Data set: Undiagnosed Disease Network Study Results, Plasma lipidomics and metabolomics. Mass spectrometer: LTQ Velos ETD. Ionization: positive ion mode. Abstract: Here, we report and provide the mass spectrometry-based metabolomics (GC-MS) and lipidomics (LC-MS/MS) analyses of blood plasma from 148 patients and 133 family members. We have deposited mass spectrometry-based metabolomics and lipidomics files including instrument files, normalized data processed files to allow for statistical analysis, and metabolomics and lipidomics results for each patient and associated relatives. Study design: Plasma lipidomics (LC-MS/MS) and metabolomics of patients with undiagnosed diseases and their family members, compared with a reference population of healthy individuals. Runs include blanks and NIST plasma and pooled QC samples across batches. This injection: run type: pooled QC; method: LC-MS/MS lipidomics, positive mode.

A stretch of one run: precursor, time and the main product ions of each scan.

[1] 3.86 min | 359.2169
**m, 4–15 %** 324.143, 323.268, 317.251, 255.195, 254.041, 187.095, 169.180, 135.084, 109.149
**s, 15–50 %** 342.158, 331.290, 315.243, 313.251, 301.186, 299.117, 271.214, 259.196
**vs, > 50 %** 341.129

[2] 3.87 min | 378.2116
**m, 4–15 %** 315.244
**s, 15–50 %** 363.205, 359.247, 343.256, 318.255, 248.125, 231.190, 156.928, 141.087, 123.136, 115.102, 113.018, 111.110, 101.086
**vs, > 50 %** 361.184, 360.247, 99.086, 97.109

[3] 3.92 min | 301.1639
**m, 4–15 %** 259.302, 255.144, 244.045, 241.241, 227.231, 213.219, 189.230, 185.144, 177.222, 171.105, 149.005, 137.075, 123.144, 99.099
**s, 15–50 %** 284.245, 240.297, 113.090
**vs, > 50 %** 283.305

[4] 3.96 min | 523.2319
**m, 4–15 %** 517.546, 487.329, 479.250, 477.351, 464.402, 435.409, 423.330, 409.337, 351.151, 335.211, 323.145, 293.204, 279.186, 251.144
**s, 15–50 %** 463.345, 393.272
**vs, > 50 %** 505.353, 465.220

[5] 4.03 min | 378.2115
**m, 4–15 %** 359.343, 287.196, 171.158, 142.145, 125.139
**s, 15–50 %** 343.099, 322.128, 248.215, 159.090, 157.118, 141.104, 123.106, 113.078, 111.128, 99.116
**vs, > 50 %** 361.267, 360.346, 115.134

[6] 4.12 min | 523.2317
**w, ≤ 4 %** 449.289, 237.151, 163.161
**m, 4–15 %** 487.462, 477.343, 463.388, 435.297, 425.207, 421.039, 393.138, 337.253, 335.305, 321.239, 295.083, 291.240
**s, 15–50 %** 505.305, 504.459
**vs, > 50 %** 465.266

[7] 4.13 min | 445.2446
**m, 4–15 %** 410.337, 401.330, 399.383, 389.314, 387.356, 371.312, 347.071, 317.148, 313.286, 311.224, 165.134
**s, 15–50 %** 436.921, 429.148, 426.737, 409.467, 385.312
**vs, > 50 %** 428.323, 427.375

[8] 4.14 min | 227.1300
**w, ≤ 4 %** 210.214, 199.165
**m, 4–15 %** 191.170, 181.145, 167.165, 73.066, 54.941
**s, 15–50 %** 209.173, 169.115
**vs, > 50 %** 155.089, 83.110

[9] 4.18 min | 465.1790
**w, ≤ 4 %** 433.889, 377.111, 331.167
**s, 15–50 %** 409.121
**vs, > 50 %** 433.195, 387.240

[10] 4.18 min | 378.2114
**s, 15–50 %** 343.101, 322.114, 157.075, 154.970, 142.026, 141.100, 137.165, 111.136, 101.046, 95.121
**vs, > 50 %** 361.226, 360.418, 248.215, 123.049, 115.133, 113.046, 99.075, 97.119

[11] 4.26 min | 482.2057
**w, ≤ 4 %** 473.673, 466.007, 423.201, 367.300, 352.260, 349.345, 123.114
**m, 4–15 %** 447.273, 437.366, 436.482, 435.365, 424.152, 422.184, 421.367, 393.292
**s, 15–50 %** 464.330, 463.408
**vs, > 50 %** 465.236

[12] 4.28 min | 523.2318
**w, ≤ 4 %** 337.344, 293.219
**m, 4–15 %** 514.537, 506.199, 488.343, 477.430, 461.285, 449.267, 435.334, 419.360, 393.324, 351.371, 349.233, 335.324, 279.249
**s, 15–50 %** 505.464, 463.275
**vs, > 50 %** 465.255

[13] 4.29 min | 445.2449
**m, 4–15 %** 426.307, 410.358, 409.501, 399.353, 387.421, 381.312, 371.206, 369.740, 347.082, 325.259, 315.252, 313.190, 139.146
**s, 15–50 %** 436.744, 429.166, 385.143
**vs, > 50 %** 428.243, 427.290

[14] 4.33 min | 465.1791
**w, ≤ 4 %** 377.106, 331.141
**s, 15–50 %** 409.137
**vs, > 50 %** 433.198, 387.202

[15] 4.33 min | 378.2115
**m, 4–15 %** 348.162, 343.141, 318.209, 147.086, 142.162, 141.135, 139.061, 123.112, 111.131
**s, 15–50 %** 361.294, 360.360, 321.092, 248.223, 157.140, 115.099, 99.132
**vs, > 50 %** 378.211, 322.063

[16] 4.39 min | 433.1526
**w, ≤ 4 %** 415.304, 387.190, 147.006
**m, 4–15 %** 347.084
**s, 15–50 %** 321.034
**vs, > 50 %** 377.085

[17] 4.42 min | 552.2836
**w, ≤ 4 %** 517.384, 505.443, 494.347, 493.350, 492.351, 491.367, 463.303, 422.325, 421.260, 365.194, 123.099
**m, 4–15 %** 535.370, 534.383, 533.434
**vs, > 50 %** 465.152

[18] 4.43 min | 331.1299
**w, ≤ 4 %** 301.165
**m, 4–15 %** 313.183, 227.066, 181.038, 101.076, 83.071
**s, 15–50 %** 231.089
**vs, > 50 %** 275.090, 175.041

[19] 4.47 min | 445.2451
**m, 4–15 %** 436.334, 426.399, 410.346, 401.325, 400.263, 399.252, 387.152, 385.295, 347.012, 333.267, 329.367, 313.199, 275.344
**s, 15–50 %** 436.942, 429.242, 409.292
**vs, > 50 %** 428.340, 427.314

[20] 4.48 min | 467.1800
**m, 4–15 %** 449.172, 433.155, 411.124, 388.196, 387.193, 377.087, 370.186, 323.035
**s, 15–50 %** 467.186, 434.157, 379.096, 378.094, 371.188, 332.133, 331.130
**vs, > 50 %** 435.159, 389.199, 333.136

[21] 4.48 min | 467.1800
**w, ≤ 4 %** 378.104, 332.164
**m, 4–15 %** 433.400, 411.129, 409.135, 387.328
**s, 15–50 %** 435.138, 410.113, 389.176
**vs, > 50 %** 434.184, 388.208

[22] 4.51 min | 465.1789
**w, ≤ 4 %** 433.881, 377.129
**m, 4–15 %** 331.160
**s, 15–50 %** 409.148
**vs, > 50 %** 433.172, 387.209

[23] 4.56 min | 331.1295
**w, ≤ 4 %** 301.224
**m, 4–15 %** 313.249, 227.033, 181.026, 101.029, 83.082
**s, 15–50 %** 231.068
**vs, > 50 %** 275.084, 175.010

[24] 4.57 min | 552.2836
**w, ≤ 4 %** 517.398, 463.344, 422.188, 393.303, 123.069
**m, 4–15 %** 535.298, 534.400, 533.349, 494.260, 493.344, 491.955
**vs, > 50 %** 465.151

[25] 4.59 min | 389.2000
**w, ≤ 4 %** 331.128, 277.071, 276.070, 233.082, 175.015
**s, 15–50 %** 389.197, 332.133
**vs, > 50 %** 333.135

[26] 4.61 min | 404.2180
**w, ≤ 4 %** 330.219, 137.142, 125.116, 121.072, 115.112, 109.134, 97.096
**m, 4–15 %** 385.446, 369.270, 359.262, 341.274, 327.182, 169.109, 157.048, 123.147, 99.036
**s, 15–50 %** 386.326
**vs, > 50 %** 387.171

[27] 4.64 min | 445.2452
**s, 15–50 %** 429.182, 411.473, 387.223, 384.320, 366.312, 363.122, 345.361, 315.338, 295.212, 273.266, 255.146, 254.121, 252.837, 197.240, 193.140
**vs, > 50 %** 428.233, 427.211, 409.329

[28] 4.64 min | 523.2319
**w, ≤ 4 %** 514.686, 487.386, 407.417, 339.093, 316.968, 293.101, 265.223
**m, 4–15 %** 504.483, 463.348, 449.445, 425.033, 409.298, 393.159, 391.328, 351.387, 335.152
**s, 15–50 %** 505.393
**vs, > 50 %** 465.251

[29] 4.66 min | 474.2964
**m, 4–15 %** 465.831, 438.364, 437.433, 429.355, 423.258, 411.313, 397.280, 267.259, 255.130, 169.093, 137.066, 123.129, 113.140
**s, 15–50 %** 456.411, 455.439, 439.376
**vs, > 50 %** 457.276, 387.179

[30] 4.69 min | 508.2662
**w, ≤ 4 %** 462.320, 449.357, 448.310, 447.472, 445.063, 420.312, 419.355, 378.191, 377.216, 321.248, 157.163, 122.960, 115.129
**m, 4–15 %** 491.355, 489.369, 473.304
**s, 15–50 %** 490.352
**vs, > 50 %** 122.032

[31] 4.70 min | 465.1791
**w, ≤ 4 %** 429.390, 405.350, 387.833, 377.188, 331.150, 181.085
**m, 4–15 %** 415.214, 369.219
**s, 15–50 %** 447.227, 409.135
**vs, > 50 %** 433.216, 387.229

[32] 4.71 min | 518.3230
**w, ≤ 4 %** 509.805, 455.351, 443.243, 441.375, 388.306, 387.426, 169.129, 155.053, 123.153
**m, 4–15 %** 500.377, 483.412, 482.678
**s, 15–50 %** 501.262
**vs, > 50 %** 132.118

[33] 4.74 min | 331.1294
**w, ≤ 4 %** 313.096, 301.211, 101.039
**m, 4–15 %** 227.034, 181.035, 83.060
**s, 15–50 %** 231.072
**vs, > 50 %** 275.078, 175.042

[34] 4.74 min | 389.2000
**w, ≤ 4 %** 331.123, 277.071, 276.072, 233.082, 232.082
**s, 15–50 %** 389.197, 332.133
**vs, > 50 %** 333.135

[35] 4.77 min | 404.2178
**w, ≤ 4 %** 358.344, 353.291, 346.332, 327.255, 157.108, 109.096
**m, 4–15 %** 369.260, 359.292, 341.268, 329.299, 274.044, 169.063, 123.099, 115.120, 113.072, 99.059
**s, 15–50 %** 386.314
**vs, > 50 %** 387.223

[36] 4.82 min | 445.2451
**m, 4–15 %** 426.342, 413.330, 410.338, 409.351, 403.299, 399.310, 383.159, 369.205, 353.294, 347.037, 325.238, 315.353, 255.150
**s, 15–50 %** 436.790, 429.182, 428.226, 385.277
**vs, > 50 %** 427.379

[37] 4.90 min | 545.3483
**m, 4–15 %** 513.401, 509.319, 499.184, 471.213, 469.180, 455.446, 447.200, 387.197, 325.227, 299.147
**s, 15–50 %** 526.589, 510.272, 487.344, 485.250, 457.250, 415.190
**vs, > 50 %** 528.346, 527.343

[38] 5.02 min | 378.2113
**m, 4–15 %** 139.130, 137.061, 131.078, 125.051, 121.084, 85.112
**s, 15–50 %** 359.412, 343.240, 318.275, 248.151, 157.134, 141.075, 123.071, 113.098
**vs, > 50 %** 361.223, 360.298, 115.106, 99.074

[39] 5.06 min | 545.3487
**m, 4–15 %** 392.250, 375.225, 347.428, 317.295, 253.915, 158.063
**s, 15–50 %** 97.084
**vs, > 50 %** 96.080

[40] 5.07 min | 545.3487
**m, 4–15 %** 489.195, 449.390, 445.281, 281.268
**s, 15–50 %** 526.635, 510.444, 509.483, 499.494, 487.367, 485.335, 468.510, 457.375, 455.468, 450.304, 415.274, 413.265
**vs, > 50 %** 528.320, 527.440

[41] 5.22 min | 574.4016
**m, 4–15 %** 521.305, 516.381, 515.304, 499.322, 497.394, 481.378, 479.279, 444.274, 443.266, 401.347, 353.225, 239.128, 211.086, 123.066
**s, 15–50 %** 556.424, 555.349
**vs, > 50 %** 557.393, 539.264

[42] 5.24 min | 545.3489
**m, 4–15 %** 514.848, 501.501, 500.795, 498.299, 489.278, 468.417, 415.277, 411.347, 409.970, 323.108, 281.059
**s, 15–50 %** 536.890, 528.471, 510.339, 487.343, 457.333
**vs, > 50 %** 536.140, 527.155

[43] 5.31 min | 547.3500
**m, 4–15 %** 515.480, 512.351, 511.313, 489.424, 488.520, 447.345, 362.318
**s, 15–50 %** 541.027, 539.038, 538.292, 528.711, 503.258, 499.011, 487.373, 459.345, 417.312
**vs, > 50 %** 530.388, 529.433

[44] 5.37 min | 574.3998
**m, 4–15 %** 538.502, 523.346, 516.367, 514.288, 511.413, 479.187, 444.335, 401.150, 311.292, 283.101, 197.150, 123.063
**s, 15–50 %** 565.240, 555.619, 497.193
**vs, > 50 %** 557.314, 556.434, 539.349

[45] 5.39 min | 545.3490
**m, 4–15 %** 509.313, 487.444, 437.080, 347.191, 193.021
**s, 15–50 %** 536.972, 528.359, 510.487, 501.559, 485.431, 433.397, 415.374, 405.449, 344.826, 341.347, 268.253
**vs, > 50 %** 536.271, 527.275

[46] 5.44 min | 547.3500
**m, 4–15 %** 538.270, 512.377, 511.418, 503.440, 489.260, 488.400, 485.470, 459.304, 445.656, 433.395, 417.301, 377.172, 362.334, 361.242
**s, 15–50 %** 528.505, 487.348
**vs, > 50 %** 530.377, 529.389

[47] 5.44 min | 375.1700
**s, 15–50 %** 263.047
**vs, > 50 %** 375.172, 319.109

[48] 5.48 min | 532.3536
**w, ≤ 4 %** 515.350, 487.961
**s, 15–50 %** 431.255
**vs, > 50 %** 487.314

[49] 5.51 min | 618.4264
**m, 4–15 %** 609.513, 599.490, 565.461, 558.618, 555.209, 546.523, 541.115, 488.291, 487.340, 445.155, 427.059, 283.218, 255.217
**s, 15–50 %** 600.476, 560.427
**vs, > 50 %** 601.447, 583.330, 132.104

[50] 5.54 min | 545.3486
**s, 15–50 %** 499.592, 487.197, 457.262, 447.463, 415.240, 377.316, 357.245, 311.188, 295.209, 197.095, 188.021, 155.025, 123.047
**vs, > 50 %** 528.517, 527.745, 526.823, 510.502, 485.234

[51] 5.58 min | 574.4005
**m, 4–15 %** 555.300, 538.597, 514.455, 500.267, 499.448, 497.417, 487.294, 481.175, 479.465, 444.448, 425.373, 401.347, 241.271, 169.109
**s, 15–50 %** 565.392
**vs, > 50 %** 557.382, 556.610, 539.341

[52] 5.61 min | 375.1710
**s, 15–50 %** 263.047
**vs, > 50 %** 375.172, 319.109

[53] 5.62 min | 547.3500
**m, 4–15 %** 515.399, 512.301, 511.448, 505.312, 503.452, 502.336, 489.427, 459.255, 453.697, 433.311, 417.371, 403.318, 361.181
**s, 15–50 %** 528.598, 488.387, 487.340
**vs, > 50 %** 530.420, 529.396

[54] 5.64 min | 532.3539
**m, 4–15 %** 532.354, 319.109
**s, 15–50 %** 487.296
**vs, > 50 %** 431.234, 375.171

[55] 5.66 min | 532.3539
**w, ≤ 4 %** 515.369
**m, 4–15 %** 532.348
**s, 15–50 %** 431.259
**vs, > 50 %** 487.358

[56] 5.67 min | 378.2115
**s, 15–50 %** 359.356, 343.245, 342.310, 321.291, 248.200, 231.260, 157.107, 155.104, 125.112, 123.112, 115.156, 113.128, 111.150, 97.092
**vs, > 50 %** 361.218, 360.301, 322.247, 99.024

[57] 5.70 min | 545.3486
**s, 15–50 %** 536.793, 535.991, 528.440, 526.340, 499.473, 485.503, 467.328, 415.440, 399.359, 361.328, 359.328, 357.190, 340.071, 272.057, 255.189, 253.126, 123.112
**vs, > 50 %** 527.519

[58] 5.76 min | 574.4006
**w, ≤ 4 %** 530.568, 523.331, 516.457, 499.346, 487.330, 400.704, 277.255, 269.004
**m, 4–15 %** 567.086, 555.444, 497.283, 461.443, 444.373, 415.375, 401.428
**s, 15–50 %** 539.342
**vs, > 50 %** 557.409, 556.517

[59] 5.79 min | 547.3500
**w, ≤ 4 %** 485.488, 474.957, 459.409, 447.405, 433.322, 418.279
**m, 4–15 %** 512.343, 503.313, 501.427, 489.359, 488.394
**s, 15–50 %** 538.510, 511.361, 487.367, 417.246
**vs, > 50 %** 547.353, 530.373, 529.320

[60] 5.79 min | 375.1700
**s, 15–50 %** 263.047
**vs, > 50 %** 375.171, 319.109

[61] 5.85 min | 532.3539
**w, ≤ 4 %** 514.370, 497.240
**m, 4–15 %** 515.273
**s, 15–50 %** 431.193
**vs, > 50 %** 487.253

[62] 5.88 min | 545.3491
**m, 4–15 %** 536.944, 526.355, 485.403, 471.160, 459.277, 455.269, 451.122, 445.213, 371.179, 347.105, 307.259, 295.276, 281.172, 237.179, 197.254
**s, 15–50 %** 528.371
**vs, > 50 %** 545.347, 527.410

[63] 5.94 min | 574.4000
**m, 4–15 %** 538.606, 516.494, 514.788, 499.546, 497.344, 487.445, 479.192, 444.401, 401.256, 359.241, 313.268, 277.216, 253.064, 157.178, 123.102
**vs, > 50 %** 557.372, 556.410, 539.447

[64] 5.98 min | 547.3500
**s, 15–50 %** 453.886, 444.534, 427.679, 371.745, 360.984, 281.078, 228.214, 142.137, 94.025
**vs, > 50 %** 528.520, 482.341, 428.011, 292.763, 133.086, 97.972

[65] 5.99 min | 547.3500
**m, 4–15 %** 539.051, 515.559, 512.374, 503.458, 489.696, 488.550, 471.381, 459.386, 447.340, 403.092, 359.244
**s, 15–50 %** 538.181, 528.770, 511.520, 487.244, 417.318
**vs, > 50 %** 530.382, 529.463

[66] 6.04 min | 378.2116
**w, ≤ 4 %** 266.191
**m, 4–15 %** 359.383, 343.160, 322.738, 320.335, 248.160, 131.143, 123.101, 115.155, 113.095, 111.107, 101.107, 97.123
**s, 15–50 %** 361.180, 360.390, 321.183, 157.153
**vs, > 50 %** 322.132

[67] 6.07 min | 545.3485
**m, 4–15 %** 536.960, 501.545, 487.667, 483.412, 441.227, 360.331, 357.203, 339.346, 335.287, 267.108, 197.221, 195.220, 185.186, 184.223
**s, 15–50 %** 527.460, 485.347, 182.225
**vs, > 50 %** 526.443

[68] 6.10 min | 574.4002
**m, 4–15 %** 558.024, 521.411, 511.426, 508.440, 458.318, 445.470, 443.446, 431.321, 285.265, 208.254, 169.087, 141.184
**s, 15–50 %** 555.657, 515.541, 487.482
**vs, > 50 %** 557.335, 556.570, 539.323

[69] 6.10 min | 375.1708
**s, 15–50 %** 263.047
**vs, > 50 %** 375.171, 319.109

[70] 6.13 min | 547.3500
**m, 4–15 %** 538.262, 502.463, 501.417, 489.295, 459.491, 458.529, 431.499, 417.433, 405.026, 387.459, 283.130, 249.142
**s, 15–50 %** 528.636, 512.490, 488.270, 487.337
**vs, > 50 %** 530.429, 529.519

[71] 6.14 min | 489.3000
**w, ≤ 4 %** 376.355
**m, 4–15 %** 471.525, 377.180
**s, 15–50 %** 433.268, 432.387
**vs, > 50 %** 472.365

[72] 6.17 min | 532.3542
**w, ≤ 4 %** 514.573, 487.915
**m, 4–15 %** 532.354
**s, 15–50 %** 515.407, 431.247
**vs, > 50 %** 487.301

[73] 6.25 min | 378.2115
**m, 4–15 %** 231.237, 137.129
**s, 15–50 %** 359.356, 343.336, 318.249, 289.314, 248.277, 157.127, 141.157, 123.131, 115.009, 113.153, 111.124, 101.041, 99.083, 97.062
**vs, > 50 %** 361.274, 360.425

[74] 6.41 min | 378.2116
**m, 4–15 %** 320.146, 109.138
**s, 15–50 %** 359.427, 343.217, 342.307, 318.179, 248.179, 157.070, 155.139, 141.083, 137.145, 113.089, 111.147, 101.046, 95.120
**vs, > 50 %** 361.223, 360.259, 115.147
